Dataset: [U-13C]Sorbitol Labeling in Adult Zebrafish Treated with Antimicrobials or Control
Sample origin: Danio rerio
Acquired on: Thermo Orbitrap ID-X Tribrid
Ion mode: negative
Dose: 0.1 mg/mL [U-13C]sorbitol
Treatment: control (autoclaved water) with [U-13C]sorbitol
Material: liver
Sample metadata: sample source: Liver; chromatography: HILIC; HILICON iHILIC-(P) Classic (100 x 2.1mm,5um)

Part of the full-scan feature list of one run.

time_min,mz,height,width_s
1.50,125.097,5.0e3,4
1.50,347.172,4.7e3,4
1.50,481.247,4.7e3,4
1.50,301.202,4.7e3,3
1.50,359.208,4.3e3,3
1.50,277.122,4.2e3,3
1.50,299.150,4.2e3,3
1.50,275.150,4.0e3,4
1.50,165.055,3.6e3,6
1.51,189.113,6.2e4,3
1.51,163.076,4.6e4,3
1.51,185.082,4.0e4,4
1.51,262.075,2.6e4,2
1.51,215.128,2.1e4,4
1.51,173.423,2.1e4,3
1.51,211.097,2.1e4,3
1.51,217.108,1.9e4,4
1.51,115.077,1.6e4,4
1.51,205.108,1.6e4,2
1.51,202.079,1.5e4,6
1.51,169.098,1.1e4,7
1.51,149.061,1.1e4,4
1.51,225.113,1.0e4,3
1.51,252.054,9.8e3,3
1.51,151.043,9.7e3,3
1.51,201.076,9.5e3,4
1.51,325.165,9.5e3,9
1.51,233.103,8.7e3,3
1.51,305.172,8.0e3,3
1.51,271.155,6.3e3,5
1.51,332.154,5.8e3,3
1.51,303.144,5.8e3,5
1.51,481.281,5.8e3,3
1.51,263.149,5.1e3,4
1.51,320.153,4.4e3,3
1.51,299.186,4.4e3,6
1.51,182.045,4.3e3,6
1.51,289.165,3.7e3,10
1.51,465.321,3.6e3,3
1.51,274.130,3.5e3,7
1.51,271.191,3.1e3,5
1.51,145.087,1.1e5,4
1.51,143.071,9.7e4,4
1.51,180.033,2.6e4,4
1.51,159.066,1.9e4,18
1.51,199.061,1.8e4,6
1.51,215.092,1.7e4,4
1.51,172.098,1.2e4,4
1.51,186.113,1.2e4,5
1.51,261.134,1.0e4,5
1.51,229.108,8.9e3,5
1.51,154.087,8.7e3,3
1.51,98.025,4.5e3,5
1.51,85.029,3.9e3,2
1.52,131.071,3.7e4,11
1.52,155.071,2.6e4,5
1.52,96.970,1.7e4,7
1.52,201.025,1.6e4,9
1.52,482.254,5.5e3,3
1.52,141.092,5.3e3,6
1.52,233.139,5.3e3,3
1.52,356.103,5.2e3,4
1.52,158.082,5.1e3,5
1.52,291.145,4.9e3,4
1.52,195.066,3.5e3,3
1.53,120.038,5.4e4,6
1.53,173.082,5.4e4,6
1.53,161.082,1.2e4,5
1.53,121.031,5.8e3,3
1.54,234.080,9.0e4,4
1.54,155.035,6.1e3,5
1.54,101.025,5.4e3,4
1.54,156.946,4.4e3,4
1.54,174.956,4.0e4,7
1.54,203.022,4.0e3,2
1.54,183.066,3.8e3,2
1.55,68.996,9.9e3,5
1.55,134.865,3.4e3,4
1.56,180.030,3.0e4,7
1.56,156.991,2.1e4,21
1.56,132.868,5.2e3,17
1.56,117.020,3.2e3,6
1.56,227.094,2.9e3,3
1.58,147.030,8.3e3,14
1.58,203.094,4.3e3,8
1.58,141.013,4.0e3,4
1.59,103.040,5.2e4,18
1.59,123.902,2.9e4,17
1.59,125.900,9.9e3,10
1.59,134.866,2.8e3,14
1.60,248.975,2.9e3,3
1.62,88.041,4.3e3,6
1.64,89.025,1.1e5,5
1.64,116.929,3.8e3,5
1.66,75.009,9.3e3,21
1.68,120.038,2.7e4,6
1.68,256.238,5.2e3,7
1.68,169.088,3.1e3,4
1.69,175.061,3.3e4,5
1.70,162.982,5.6e4,28
